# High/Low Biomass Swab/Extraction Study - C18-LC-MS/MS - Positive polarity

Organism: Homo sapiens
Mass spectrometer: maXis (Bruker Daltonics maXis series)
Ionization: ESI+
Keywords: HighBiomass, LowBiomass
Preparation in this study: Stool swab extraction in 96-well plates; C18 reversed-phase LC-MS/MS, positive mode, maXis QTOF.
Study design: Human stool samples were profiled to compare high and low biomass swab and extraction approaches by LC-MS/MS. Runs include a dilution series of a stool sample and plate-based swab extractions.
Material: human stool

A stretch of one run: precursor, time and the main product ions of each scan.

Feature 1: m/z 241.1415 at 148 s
99.082(11)
135.082(12)
151.044(14)
177.122(11)
181.085(13)
185.093(10)
199.058(10)
207.137(15)
223.135(24)
241.142(100)

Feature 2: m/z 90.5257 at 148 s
79.017(38)
86.999(23)
88.024(100)

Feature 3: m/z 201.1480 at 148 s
96.093(46)
99.084(54)
146.019(48)
160.064(48)
165.091(50)
169.038(47)
170.061(46)
183.102(48)
183.140(100)
189.080(48)

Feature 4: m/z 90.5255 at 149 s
79.014(33)
79.520(61)
88.024(100)
90.524(42)

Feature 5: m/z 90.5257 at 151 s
79.018(63)
79.064(18)
87.992(94)
88.023(100)

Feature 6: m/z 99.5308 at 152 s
81.069(41)
87.004(100)
88.019(47)
89.065(16)
90.010(34)
96.007(60)
97.029(64)

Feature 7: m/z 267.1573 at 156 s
112.089(17)
171.067(15)
186.071(15)
193.081(16)
209.113(16)
220.174(24)
227.078(17)
249.114(50)
249.140(22)
267.156(100)

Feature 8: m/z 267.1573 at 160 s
107.087(6)
123.082(12)
146.041(6)
163.110(8)
231.118(6)
245.061(7)
249.113(11)
249.146(11)
250.146(8)
267.157(100)

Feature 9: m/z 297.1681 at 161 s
117.041(20)
118.056(18)
135.084(22)
150.061(20)
177.097(19)
180.096(27)
239.100(19)
278.142(21)
281.094(27)
297.166(100)

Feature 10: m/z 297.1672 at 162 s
118.846(20)
125.060(27)
231.054(27)
249.071(30)
255.032(21)
263.163(26)
275.264(20)
279.117(28)
295.147(26)
297.170(100)

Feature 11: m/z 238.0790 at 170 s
99.046(24)
141.049(45)
176.053(25)
177.054(29)
192.102(33)
207.087(26)
208.113(29)
219.110(29)
221.081(33)
238.080(100)

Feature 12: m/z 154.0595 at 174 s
78.993(14)
88.025(14)
109.066(21)
112.079(12)
127.036(39)
128.036(13)
137.095(18)
141.051(18)
149.094(13)
154.059(100)

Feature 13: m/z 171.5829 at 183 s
107.084(28)
109.102(24)
125.095(20)
151.070(39)
153.095(28)
155.070(40)
155.109(23)
159.059(20)
160.074(100)
169.062(50)

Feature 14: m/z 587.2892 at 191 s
193.070(6)
211.083(14)
229.094(12)
307.150(6)
381.174(10)
396.206(7)
399.187(100)
400.189(30)
401.187(11)
415.162(7)

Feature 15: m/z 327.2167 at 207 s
121.068(65)
125.059(56)
135.082(69)
149.060(57)
151.075(61)
151.109(66)
230.071(56)
291.163(100)
291.196(82)
309.213(63)

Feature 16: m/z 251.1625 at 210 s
87.041(75)
91.060(87)
95.086(87)
124.995(87)
143.103(74)
164.097(78)
175.108(100)
178.032(75)
183.006(84)
207.153(79)

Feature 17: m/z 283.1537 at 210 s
97.064(100)
105.033(75)
183.104(82)
186.109(68)
202.108(66)
203.112(69)
203.141(66)
207.062(96)
209.115(79)
267.205(66)

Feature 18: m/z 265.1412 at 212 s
93.071(16)
137.102(16)
165.091(27)
183.108(15)
195.070(15)
229.064(17)
229.116(21)
247.164(26)
256.119(14)
265.142(100)

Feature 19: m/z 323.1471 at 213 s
153.088(19)
175.113(23)
209.115(21)
238.139(16)
243.137(21)
288.149(22)
305.171(24)
307.193(19)
321.170(24)
323.146(100)

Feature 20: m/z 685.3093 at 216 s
241.075(32)
259.085(56)
277.098(24)
328.250(15)
346.256(16)
443.193(100)
444.201(30)
483.190(74)
484.198(29)
485.213(18)

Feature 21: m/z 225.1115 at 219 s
93.068(17)
105.071(25)
127.075(31)
137.095(18)
151.110(20)
189.128(20)
201.092(15)
207.136(18)
209.156(34)
225.113(100)

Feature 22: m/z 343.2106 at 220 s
123.081(32)
137.096(37)
143.109(30)
153.090(39)
163.076(100)
171.104(37)
173.116(63)
289.182(45)
291.194(30)
307.188(31)

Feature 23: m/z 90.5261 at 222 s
79.021(42)
79.506(13)
87.507(32)
88.023(100)
88.524(23)
90.527(34)

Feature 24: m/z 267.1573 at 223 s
149.057(21)
165.091(17)
183.099(27)
207.100(16)
207.159(14)
209.115(19)
247.094(20)
251.129(14)
259.083(19)
267.158(100)

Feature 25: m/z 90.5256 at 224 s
80.032(42)
85.950(8)
88.023(100)

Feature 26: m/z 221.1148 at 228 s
119.089(12)
131.089(12)
152.067(13)
175.036(13)
184.075(13)
186.101(13)
199.041(14)
201.103(15)
210.102(15)
221.115(100)

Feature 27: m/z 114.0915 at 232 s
99.022(5)
114.092(100)

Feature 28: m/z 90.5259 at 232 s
78.935(47)
78.979(13)
79.016(87)
87.893(26)
88.025(100)

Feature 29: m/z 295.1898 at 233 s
97.028(47)
99.080(51)
119.087(46)
125.060(73)
133.065(46)
191.106(62)
209.118(88)
210.119(53)
213.055(50)
295.189(100)

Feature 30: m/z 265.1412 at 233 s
107.088(21)
125.101(19)
173.014(18)
195.098(27)
203.138(19)
223.066(29)
246.073(18)
247.170(27)
258.991(18)
265.140(100)

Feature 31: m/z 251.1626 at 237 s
81.071(9)
114.968(9)
137.059(10)
179.078(9)
200.083(9)
205.095(9)
209.040(12)
233.115(10)
247.088(9)
251.162(100)

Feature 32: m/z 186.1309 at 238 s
123.116(32)
125.092(25)
127.095(47)
145.105(47)
162.007(29)
163.115(100)
164.117(32)
169.123(63)
181.124(39)
186.135(29)

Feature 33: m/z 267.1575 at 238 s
107.089(15)
149.135(11)
166.069(13)
184.091(12)
199.114(12)
230.116(11)
232.126(15)
249.150(14)
263.106(11)
267.158(100)

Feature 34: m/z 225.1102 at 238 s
109.031(36)
161.095(29)
177.089(24)
180.053(26)
189.093(37)
193.104(41)
197.108(26)
207.100(64)
208.136(31)
225.112(100)

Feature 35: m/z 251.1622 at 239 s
123.084(10)
125.091(9)
132.015(8)
133.101(9)
149.102(9)
161.067(8)
192.110(13)
205.756(9)
211.187(8)
251.163(100)

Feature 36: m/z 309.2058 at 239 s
123.079(97)
149.059(100)
161.140(74)
175.147(71)
193.124(92)
273.182(92)
275.196(78)
291.193(95)
293.210(78)
307.190(76)

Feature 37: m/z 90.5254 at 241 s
79.017(40)
87.774(14)
88.023(100)
88.526(37)
88.539(11)

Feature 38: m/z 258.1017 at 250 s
105.034(28)
160.990(16)
163.076(12)
164.079(16)
179.001(16)
197.012(17)
197.080(12)
215.024(12)
240.131(14)
258.101(100)

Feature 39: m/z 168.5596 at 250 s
81.080(7)
105.034(100)
106.036(9)
123.124(9)
130.981(9)
133.020(13)
137.032(9)
148.041(8)
157.052(33)
166.057(26)

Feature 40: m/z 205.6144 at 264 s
105.032(27)
151.061(27)
153.092(30)
161.087(29)
171.102(31)
176.096(81)
185.103(92)
191.037(26)
194.103(100)
203.116(99)

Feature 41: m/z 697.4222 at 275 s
229.074(20)
351.180(20)
351.216(22)
353.229(40)
367.211(49)
369.195(58)
370.197(24)
387.206(100)
695.405(32)
697.418(43)

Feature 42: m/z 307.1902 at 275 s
151.073(22)
166.957(47)
193.121(44)
225.152(21)
238.135(26)
245.190(25)
273.187(40)
289.184(22)
291.196(100)
307.189(69)

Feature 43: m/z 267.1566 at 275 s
95.086(21)
109.027(17)
216.081(17)
225.103(21)
231.140(17)
233.194(16)
249.152(26)
251.171(24)
251.206(19)
267.158(100)

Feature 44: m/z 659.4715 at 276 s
155.107(56)
157.123(59)
173.117(100)
195.137(54)
211.133(47)
213.150(79)
293.210(71)
295.227(31)
311.224(87)
329.230(34)

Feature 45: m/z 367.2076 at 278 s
149.097(42)
191.141(29)
195.099(32)
227.128(28)
275.203(53)
340.179(27)
349.237(44)
365.141(46)
365.227(48)
367.211(100)

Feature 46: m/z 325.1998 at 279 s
99.082(27)
193.124(35)
209.115(39)
223.129(37)
289.177(27)
291.195(40)
305.176(28)
307.188(41)
323.177(30)
325.200(100)

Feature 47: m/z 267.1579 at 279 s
97.038(19)
123.115(18)
141.058(16)
165.028(15)
172.100(13)
195.078(15)
219.105(14)
249.144(25)
251.200(20)
267.158(100)

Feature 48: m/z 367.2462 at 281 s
149.098(38)
173.134(46)
275.201(100)
276.204(33)
277.222(37)
349.238(46)
351.251(41)
365.136(63)
365.191(47)
367.250(48)

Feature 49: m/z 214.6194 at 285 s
95.085(39)
165.022(42)
171.100(40)
175.095(46)
193.095(100)
195.142(75)
197.155(39)
202.092(39)
203.114(90)
211.069(40)

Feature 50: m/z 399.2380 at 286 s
97.103(58)
125.099(100)
155.107(83)
187.076(57)
193.121(62)
209.116(79)
271.117(64)
361.262(64)
380.242(71)
399.237(89)

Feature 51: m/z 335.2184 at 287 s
95.089(5)
106.076(5)
149.060(10)
271.181(5)
280.234(6)
299.208(7)
317.209(12)
324.145(5)
333.204(6)
335.217(100)

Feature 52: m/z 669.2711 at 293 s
169.101(15)
227.142(14)
337.104(15)
489.212(19)
490.211(12)
549.232(11)
609.251(31)
611.262(10)
667.375(11)
669.271(100)

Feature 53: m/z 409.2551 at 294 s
161.103(5)
177.123(7)
269.134(5)
271.171(5)
323.133(5)
345.206(6)
390.264(6)
391.207(5)
407.234(7)
409.256(100)

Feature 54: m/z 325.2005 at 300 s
133.099(18)
147.113(25)
191.105(21)
263.197(20)
289.180(38)
291.195(100)
305.177(19)
307.192(20)
309.206(60)
325.201(40)

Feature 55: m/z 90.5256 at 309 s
79.018(16)
86.521(33)
88.022(100)
88.141(19)
89.021(26)

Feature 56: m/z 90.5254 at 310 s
79.016(59)
79.521(62)
85.521(63)
88.022(66)
88.526(66)
90.524(100)

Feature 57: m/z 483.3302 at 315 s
113.094(23)
125.094(32)
171.101(32)
189.115(51)
213.147(23)
277.218(66)
293.211(60)
295.228(100)
296.230(24)
481.286(23)

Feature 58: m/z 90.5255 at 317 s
79.018(100)
79.517(46)
83.418(49)
83.494(33)
88.024(62)
88.563(11)

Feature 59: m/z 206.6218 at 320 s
105.031(100)
114.094(52)
131.091(52)
139.079(57)
176.095(51)
185.094(57)
192.121(57)
194.108(63)
195.115(90)
203.114(69)

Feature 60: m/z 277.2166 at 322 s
93.069(21)
95.087(16)
105.073(13)
121.099(14)
123.118(12)
135.120(15)
151.150(13)
175.148(12)
259.205(18)
277.216(100)

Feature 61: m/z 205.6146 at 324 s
92.015(32)
105.069(34)
109.110(34)
146.072(31)
148.054(31)
151.110(31)
152.092(49)
173.072(34)
185.098(31)
194.109(100)

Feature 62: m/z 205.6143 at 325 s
111.081(55)
144.080(50)
147.066(47)
149.032(46)
167.093(46)
176.093(51)
185.100(56)
186.107(46)
194.105(100)
197.083(47)

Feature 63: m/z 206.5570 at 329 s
105.035(87)
148.088(20)
150.134(19)
150.983(27)
160.986(18)
189.020(19)
195.049(67)
197.010(17)
198.011(23)
204.057(100)

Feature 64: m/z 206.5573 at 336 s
91.052(10)
95.088(11)
105.034(100)
106.040(9)
160.990(50)
179.003(34)
195.050(67)
196.046(9)
197.012(41)
204.052(43)

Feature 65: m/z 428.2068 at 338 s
91.054(6)
114.092(100)
115.095(13)
149.059(25)
175.156(7)
249.258(6)
293.207(6)
334.098(6)
409.282(7)
426.160(7)

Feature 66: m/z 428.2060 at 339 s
105.035(14)
105.120(11)
111.081(16)
114.092(100)
149.057(57)
191.103(14)
221.151(14)
257.078(11)
271.072(53)
426.156(12)

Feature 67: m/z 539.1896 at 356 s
111.090(6)
133.086(7)
205.189(7)
293.208(9)
331.186(8)
331.236(6)
333.212(5)
506.349(5)
523.368(6)
539.191(100)

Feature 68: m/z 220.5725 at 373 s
105.034(100)
106.038(12)
160.990(11)
163.075(27)
179.003(36)
197.012(22)
200.103(8)
209.065(47)
215.025(17)
218.069(26)

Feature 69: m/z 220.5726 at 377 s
105.034(100)
160.993(16)
163.076(59)
179.002(42)
197.013(38)
200.060(19)
200.089(11)
209.065(91)
215.021(29)
218.072(39)

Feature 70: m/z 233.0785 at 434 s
87.041(8)
132.916(13)
158.016(1)
169.116(9)
172.019(11)
172.097(12)
188.089(9)
190.093(6)
215.097(6)
233.079(100)

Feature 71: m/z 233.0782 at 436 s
87.045(10)
127.115(9)
130.078(9)
149.098(8)
160.992(7)
172.096(24)
173.100(7)
174.104(10)
186.087(9)
233.077(100)

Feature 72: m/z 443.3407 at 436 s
110.105(6)
114.107(7)
117.069(6)
233.077(7)
326.135(6)
389.164(6)
409.348(7)
427.358(8)
441.323(7)
443.340(100)

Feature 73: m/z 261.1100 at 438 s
138.103(7)
141.088(6)
144.063(10)
150.925(8)
186.106(5)
190.107(6)
207.136(6)
225.137(6)
243.107(7)
261.112(100)

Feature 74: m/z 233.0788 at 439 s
87.045(8)
124.021(9)
149.132(8)
160.085(7)
172.094(21)
176.098(7)
186.014(7)
191.101(7)
215.021(6)
233.079(100)

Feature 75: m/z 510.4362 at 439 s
89.057(26)
125.135(20)
127.150(26)
133.084(49)
177.113(32)
195.123(26)
239.149(24)
283.177(39)
457.201(19)
493.415(100)

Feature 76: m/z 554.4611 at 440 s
89.064(39)
133.085(43)
134.092(23)
283.177(28)
447.294(29)
536.339(25)
537.445(51)
551.386(43)
552.431(25)
554.462(100)

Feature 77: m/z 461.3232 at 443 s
107.086(8)
147.117(9)
187.112(5)
195.116(5)
201.162(8)
413.362(5)
458.349(6)
459.303(12)
459.346(6)
461.322(100)

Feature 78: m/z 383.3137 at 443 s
81.072(8)
83.052(7)
93.073(7)
157.109(7)
199.165(7)
274.139(8)
287.267(9)
364.309(7)
381.334(7)
383.313(100)

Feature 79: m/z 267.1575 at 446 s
83.083(15)
87.047(13)
172.098(28)
186.110(14)
211.107(16)
221.149(13)
250.141(14)
253.863(15)
265.252(16)
267.159(100)

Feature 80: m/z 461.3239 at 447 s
319.268(5)
327.235(5)
425.343(10)
440.362(5)
441.365(6)
443.353(6)
445.328(6)
459.310(8)
459.353(10)
461.324(100)

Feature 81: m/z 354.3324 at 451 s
101.063(37)
111.115(100)
121.101(76)
142.122(59)
191.012(38)
280.339(43)
319.298(61)
331.298(67)
336.324(56)
342.728(43)

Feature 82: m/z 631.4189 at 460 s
161.027(22)
173.117(15)
268.168(17)
317.175(16)
323.277(17)
394.365(16)
411.376(17)
628.387(20)
629.449(35)
631.426(100)

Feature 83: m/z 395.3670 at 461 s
109.102(13)
133.102(24)
145.100(27)
147.118(22)
157.110(17)
159.117(12)
163.148(16)
247.247(13)
380.322(16)
395.367(100)

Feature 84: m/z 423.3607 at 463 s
171.139(51)
185.131(48)
187.155(44)
189.160(41)
285.218(60)
293.207(43)
403.327(42)
405.355(95)
406.351(41)
423.361(100)

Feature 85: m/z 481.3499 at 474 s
96.085(6)
134.088(6)
189.170(6)
271.207(6)
439.341(6)
443.340(10)
464.366(11)
479.337(13)
479.403(6)
481.349(100)

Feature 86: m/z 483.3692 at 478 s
109.102(14)
125.098(15)
133.084(10)
165.089(9)
189.115(13)
191.185(9)
367.306(9)
466.386(9)
481.350(100)
483.368(33)

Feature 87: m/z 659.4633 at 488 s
99.080(35)
115.077(39)
117.091(100)
175.131(71)
244.166(60)
293.198(39)
448.288(44)
503.315(45)
621.408(36)
657.504(38)

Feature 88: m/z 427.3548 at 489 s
107.049(20)
109.104(19)
135.120(42)
147.122(20)
161.131(26)
175.113(32)
301.265(22)
411.340(20)
425.303(34)
427.352(100)

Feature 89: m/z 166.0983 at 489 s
116.852(20)
124.087(27)
125.071(19)
126.053(12)
133.020(2)
138.101(14)
152.134(16)
166.096(100)

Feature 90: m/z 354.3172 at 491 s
99.061(47)
117.070(70)
167.185(60)
193.156(47)
258.147(47)
279.231(53)
283.307(50)
331.300(82)
332.303(74)
354.320(100)

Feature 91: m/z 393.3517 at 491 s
83.089(43)
95.085(56)
109.101(37)
123.116(34)
157.102(41)
159.114(46)
225.163(38)
255.208(39)
309.256(35)
393.352(100)

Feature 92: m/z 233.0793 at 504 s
87.043(8)
89.047(12)
125.077(11)
155.805(10)
172.096(30)
173.097(17)
188.152(9)
215.182(7)
217.073(8)
233.079(100)

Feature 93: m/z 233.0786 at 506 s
86.100(12)
87.039(8)
99.048(8)
109.073(9)
133.104(11)
135.071(9)
172.096(22)
173.100(12)
192.127(8)
233.080(100)

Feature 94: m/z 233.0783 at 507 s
87.044(6)
150.088(5)
161.113(4)
162.106(4)
172.096(20)
172.139(7)
173.103(7)
189.890(4)
217.061(4)
233.078(100)

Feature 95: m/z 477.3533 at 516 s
95.088(9)
191.111(16)
267.260(10)
357.324(9)
365.119(10)
459.367(9)
461.364(10)
474.290(9)
475.351(9)
477.353(100)

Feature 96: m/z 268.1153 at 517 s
85.105(36)
87.046(25)
101.060(45)
102.065(23)
172.096(67)
186.112(74)
186.139(31)
187.113(40)
223.140(33)
268.115(100)

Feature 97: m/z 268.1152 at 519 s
98.989(33)
101.057(25)
114.094(21)
172.096(23)
173.106(25)
181.090(20)
186.110(52)
187.114(20)
233.820(23)
268.119(100)

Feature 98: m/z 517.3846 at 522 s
137.140(16)
195.037(19)
213.049(15)
261.148(44)
262.151(20)
280.303(15)
514.419(26)
515.361(28)
515.437(19)
517.387(100)

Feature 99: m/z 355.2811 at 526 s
83.083(10)
263.164(9)
270.161(9)
296.142(10)
310.322(9)
315.198(10)
337.286(8)
353.082(9)
353.403(9)
355.283(100)

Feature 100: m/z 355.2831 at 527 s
126.133(17)
127.978(11)
131.086(11)
171.118(13)
187.117(11)
254.103(11)
258.755(17)
298.168(12)
353.350(24)
355.281(100)

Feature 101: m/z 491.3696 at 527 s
140.117(17)
198.128(16)
199.073(14)
254.105(15)
261.109(27)
294.222(17)
451.356(30)
469.387(16)
475.733(17)
491.374(100)

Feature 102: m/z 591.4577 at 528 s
195.100(32)
213.180(18)
245.154(16)
307.185(26)
335.223(25)
377.334(16)
397.386(16)
588.417(19)
589.443(55)
591.455(100)

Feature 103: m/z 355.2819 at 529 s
95.059(12)
111.079(13)
111.115(12)
221.276(14)
276.214(12)
310.304(11)
314.126(13)
316.149(11)
320.266(15)
355.283(100)

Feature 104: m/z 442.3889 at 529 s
76.040(47)
124.114(50)
128.104(54)
139.079(47)
238.225(46)
246.236(54)
254.100(46)
257.228(54)
331.333(47)
442.386(100)

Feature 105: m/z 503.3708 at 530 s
157.053(12)
219.102(13)
261.104(16)
365.130(14)
461.338(46)
462.340(14)
501.361(38)
501.375(23)
501.452(15)
503.368(100)

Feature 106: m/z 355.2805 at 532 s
95.085(16)
145.103(16)
165.089(15)
262.958(16)
308.209(15)
314.366(15)
323.197(17)
336.360(15)
353.355(18)
355.283(100)

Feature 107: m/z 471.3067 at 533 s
143.072(6)
171.014(6)
213.165(5)
233.080(5)
268.109(5)
401.312(5)
413.376(7)
427.355(6)
469.376(13)
471.307(100)

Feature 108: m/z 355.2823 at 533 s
111.115(15)
117.093(13)
123.097(15)
133.094(16)
164.150(15)
176.124(18)
190.134(15)
309.293(14)
353.258(25)
355.282(100)

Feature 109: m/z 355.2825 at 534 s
124.089(18)
173.150(11)
241.186(10)
291.195(11)
303.239(12)
331.316(10)
353.204(18)
353.356(17)
353.395(10)
355.281(100)

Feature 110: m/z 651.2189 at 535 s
144.080(8)
198.114(7)
233.076(13)
317.192(7)
337.105(100)
338.108(23)
551.977(8)
648.478(9)
649.425(13)
649.495(34)

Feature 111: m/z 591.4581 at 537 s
133.086(10)
146.074(12)
276.214(11)
307.187(11)
335.219(12)
421.351(11)
430.336(10)
557.343(11)
589.436(34)
591.459(100)

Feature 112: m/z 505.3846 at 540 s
124.085(9)
261.116(8)
267.155(8)
309.153(8)
361.318(7)
465.354(7)
490.468(9)
492.394(7)
503.344(7)
505.387(100)

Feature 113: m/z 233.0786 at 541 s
130.083(7)
149.077(7)
159.100(9)
163.120(7)
172.098(21)
172.957(6)
173.099(25)
192.083(6)
207.125(7)
233.079(100)

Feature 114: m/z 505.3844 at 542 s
101.073(9)
162.106(9)
207.136(10)
241.087(10)
268.145(9)
447.173(15)
463.369(9)
467.323(8)
503.449(10)
505.388(100)

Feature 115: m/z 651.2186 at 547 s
130.089(7)
337.105(100)
338.108(38)
355.279(8)
365.122(8)
377.280(7)
636.917(7)
647.475(16)
648.473(11)
649.503(9)

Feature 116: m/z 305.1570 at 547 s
85.086(9)
192.116(9)
198.089(11)
220.071(14)
245.170(9)
245.204(10)
259.167(10)
287.111(12)
303.119(13)
305.160(100)

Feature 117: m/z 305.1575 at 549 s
115.083(12)
119.089(14)
147.073(12)
154.099(13)
164.115(14)
187.155(13)
201.117(15)
264.165(12)
283.260(13)
305.160(100)

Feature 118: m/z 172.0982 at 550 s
87.041(35)
112.942(4)
129.100(45)
156.137(42)
172.099(100)
